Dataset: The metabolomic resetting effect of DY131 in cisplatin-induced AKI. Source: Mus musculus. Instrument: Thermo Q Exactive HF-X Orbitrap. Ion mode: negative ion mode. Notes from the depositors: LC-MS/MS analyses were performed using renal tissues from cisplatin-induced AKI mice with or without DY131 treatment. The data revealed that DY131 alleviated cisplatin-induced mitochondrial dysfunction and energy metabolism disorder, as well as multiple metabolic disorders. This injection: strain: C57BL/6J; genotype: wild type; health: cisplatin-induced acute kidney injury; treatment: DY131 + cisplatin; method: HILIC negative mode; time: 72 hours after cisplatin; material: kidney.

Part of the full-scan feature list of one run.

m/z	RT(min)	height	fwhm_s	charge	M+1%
280.236	2.82	4.2e4	6	-	-
700.527	2.83	2.3e5	9	-	-
804.612	2.85	2.7e5	4	-	-
156.990	2.85	8.4e4	5	-	-
191.978	2.89	1.3e5	16	-	-
1010.605	2.89	1.1e5	5	-	-
142.050	2.89	6.4e4	12	-	-
204.066	2.91	2.3e5	12	-	-
712.491	2.91	1.6e5	4	-	-
319.078	2.91	9.9e4	4	-	-
210.023	2.91	8.5e4	13	-	-
378.117	2.92	2.6e5	5	-	-
355.089	2.92	2.1e5	6	-	-
114.018	2.92	1.9e5	65	-	-
420.054	2.92	1.2e5	5	-	-
748.484	2.92	6.3e4	9	-	-
465.098	2.94	2.0e5	6	-	-
85.003	2.94	1.8e5	14	-	-
444.198	2.94	1.4e5	5	-	-
164.034	2.94	1.4e5	5	-	-
289.067	2.94	1.2e5	5	-	-
455.178	2.94	1.2e5	4	-	-
333.093	2.94	1.1e5	5	-	-
736.486	2.94	9.7e4	4	-	-
436.952	2.94	9.1e4	14	-	-
509.113	2.95	2.7e5	4	-	-
100.003	2.95	1.8e5	14	-	-
179.037	2.95	1.4e5	14	-	-
360.068	2.95	8.6e4	7	-	-
126.019	2.95	6.9e4	8	-	-
401.051	2.97	1.8e5	5	-	-
410.087	2.97	1.5e5	6	-	-
235.973	2.97	1.3e5	37	-	-
156.990	2.97	1.1e5	5	-	-
592.364	2.98	9.0e4	6	-	-
131.034	3.00	2.6e5	17	-	-
194.955	3.00	9.1e4	4	-	-
125.899	3.01	9.6e4	6	-	-
130.013	3.01	8.3e4	5	-	-
768.532	3.03	2.6e5	10	1	48
450.206	3.03	2.0e5	5	-	-
96.969	3.03	1.9e5	5	-	-
794.540	3.03	1.4e5	10	-	-
900.586	3.04	2.4e5	4	-	-
793.533	3.04	1.2e5	4	-	-
168.913	3.04	1.2e5	5	-	-
233.005	3.06	1.9e5	8	-	-
199.037	3.06	9.2e4	4	-	-
244.930	3.07	2.3e5	4	-	-
192.989	3.09	2.5e5	4	-	-
197.092	3.10	2.6e5	7	-	-
241.011	3.10	1.7e5	11	-	-
96.921	3.11	2.4e5	8	-	-
201.033	3.11	1.3e5	8	-	-
198.016	3.13	2.6e5	8	-	-
210.982	3.13	2.5e5	6	-	-
327.180	3.13	2.1e5	18	-	-
106.980	3.13	1.6e5	9	-	-
339.115	3.14	2.4e5	4	-	-
163.839	3.14	2.0e5	15	-	-
165.836	3.14	1.7e5	14	-	-
245.092	3.14	1.4e5	4	-	-
846.633	3.14	8.3e4	8	-	-
362.073	3.16	2.6e5	4	-	-
836.009	3.16	7.0e4	5	-	-
837.336	3.17	6.4e4	5	-	-
498.991	3.17	5.0e4	5	-	-
321.094	3.19	1.6e5	5	-	-
838.004	3.19	9.1e4	5	-	-
89.968	3.20	2.2e5	6	-	-
70.945	3.20	1.8e5	6	-	-
125.945	3.20	1.7e5	5	-	-
236.092	3.20	1.5e5	5	-	-
72.942	3.20	1.4e5	5	-	-
248.979	3.20	7.4e4	5	-	-
106.922	3.20	6.7e4	4	-	-
946.007	3.20	6.1e4	5	-	-
132.867	3.22	2.6e5	16	-	-
145.991	3.22	1.8e5	4	-	-
237.091	3.23	2.7e5	5	-	-
149.044	3.23	2.3e5	3	-	-
164.838	3.23	1.6e5	9	-	-
133.013	3.23	9.3e4	12	-	-
173.008	3.25	2.5e5	8	-	-
331.140	3.25	1.8e5	4	-	-
168.913	3.25	1.7e5	5	-	-
198.016	3.25	1.6e5	5	-	-
156.006	3.25	1.0e5	6	-	-
107.035	3.25	8.9e4	28	-	-
238.075	3.25	7.1e4	5	-	-
819.616	3.25	6.5e4	6	-	-
371.207	3.27	2.2e5	5	-	-
112.954	3.27	2.2e5	4	-	-
248.092	3.27	1.2e5	24	-	-
194.955	3.27	1.1e5	5	-	-
78.958	3.27	8.6e4	13	-	-
552.274	3.27	8.4e4	5	-	-
301.069	3.27	7.0e4	4	-	-
169.833	3.27	6.3e4	8	-	-
140.034	3.27	5.1e4	6	-	-
